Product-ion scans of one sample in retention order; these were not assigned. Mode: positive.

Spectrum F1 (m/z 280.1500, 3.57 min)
120.0809	999
166.0865	262
234.1490	124

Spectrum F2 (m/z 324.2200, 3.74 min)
324.2156	999
306.2037	303
211.1440	134
270.0762	29

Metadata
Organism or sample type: Bacillus cereus
MS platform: Q Exactive
Preparation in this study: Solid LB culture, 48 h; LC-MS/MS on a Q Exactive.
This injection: strain: AH187; medium: LB agar; genotype: wild type; time: 48 h
Study: Baccereus
Keywords: Bacillus cereus mutants
MassIVE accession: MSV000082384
